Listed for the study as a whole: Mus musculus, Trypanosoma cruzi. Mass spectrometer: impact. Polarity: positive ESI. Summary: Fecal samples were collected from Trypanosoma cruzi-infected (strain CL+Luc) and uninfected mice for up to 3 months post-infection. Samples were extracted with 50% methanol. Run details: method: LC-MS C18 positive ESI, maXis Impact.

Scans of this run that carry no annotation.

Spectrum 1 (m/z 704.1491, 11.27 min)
- 81.035|300
- 87.050|999
- 117.096|502
- 158.966|188
- 175.137|186
- 203.131|396
- 226.952|727
- 229.143|276
- 233.178|310
- 261.175|254
- 319.216|195
- 539.848|254
- 690.142|287
- 690.474|438

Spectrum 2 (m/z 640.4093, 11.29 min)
- 87.049|82
- 617.405|145
- 617.899|80
- 640.412|999

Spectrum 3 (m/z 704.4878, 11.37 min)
- 87.049|999
- 117.095|239
- 157.126|223
- 158.966|577
- 175.137|455
- 203.132|389
- 226.954|647
- 417.235|274
- 481.316|310
- 510.328|260
- 533.339|302
- 568.356|213
- 690.465|370
- 690.798|403

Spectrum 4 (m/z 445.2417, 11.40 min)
- 399.234|333
- 443.336|273
- 445.241|999

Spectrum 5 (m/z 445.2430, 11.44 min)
- 175.038|57
- 341.192|53
- 399.237|188
- 400.233|47
- 443.296|174
- 443.333|300
- 445.243|999

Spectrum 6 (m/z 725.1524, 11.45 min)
- 81.038|47
- 87.049|125
- 145.089|48
- 158.971|49
- 203.131|126
- 216.924|60
- 226.956|111
- 261.173|71
- 341.199|55
- 475.276|52
- 626.905|47
- 706.825|48
- 709.482|66
- 725.151|999

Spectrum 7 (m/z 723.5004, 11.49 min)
- 87.050|999
- 117.096|461
- 145.091|313
- 175.133|262
- 200.126|384
- 203.129|427
- 226.957|326
- 417.243|286
- 475.289|334
- 649.409|241
- 705.466|400
- 705.797|278
- 709.474|241
- 710.155|305

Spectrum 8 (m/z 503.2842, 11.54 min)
- 399.248|51
- 457.279|286
- 458.284|50
- 501.268|43
- 501.345|107
- 503.283|999

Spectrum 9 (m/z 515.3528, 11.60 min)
- 175.036|35
- 469.324|50
- 515.354|999

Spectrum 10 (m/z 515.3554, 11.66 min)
- 158.967|39
- 176.075|38
- 513.347|56
- 515.356|999

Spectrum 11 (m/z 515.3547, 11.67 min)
- 158.967|49
- 176.070|55
- 469.311|70
- 515.355|999

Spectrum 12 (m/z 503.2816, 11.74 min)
- 132.992|42
- 399.233|49
- 457.279|192
- 501.337|178
- 503.283|999

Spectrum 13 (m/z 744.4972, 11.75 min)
- 87.049|154
- 175.136|35
- 203.129|63
- 261.173|49
- 417.252|31
- 533.339|34
- 712.471|48
- 725.159|36
- 728.811|45
- 729.160|74
- 741.994|43
- 742.486|45
- 744.499|999

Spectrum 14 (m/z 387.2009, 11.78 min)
- 283.152|54
- 341.193|282
- 385.256|245
- 385.293|74
- 387.199|999

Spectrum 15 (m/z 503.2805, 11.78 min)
- 90.982|58
- 163.001|63
- 399.239|64
- 457.278|222
- 458.275|55
- 501.335|97
- 501.378|111
- 503.282|999

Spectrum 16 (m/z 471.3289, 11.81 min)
- 135.008|91
- 471.331|999

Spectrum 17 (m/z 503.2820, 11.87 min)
- 399.232|55
- 457.280|162
- 458.279|97
- 501.300|47
- 501.352|119
- 503.282|999

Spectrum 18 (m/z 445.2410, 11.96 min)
- 176.069|51
- 341.195|100
- 353.234|49
- 399.236|236
- 443.266|49
- 443.335|290
- 445.242|999
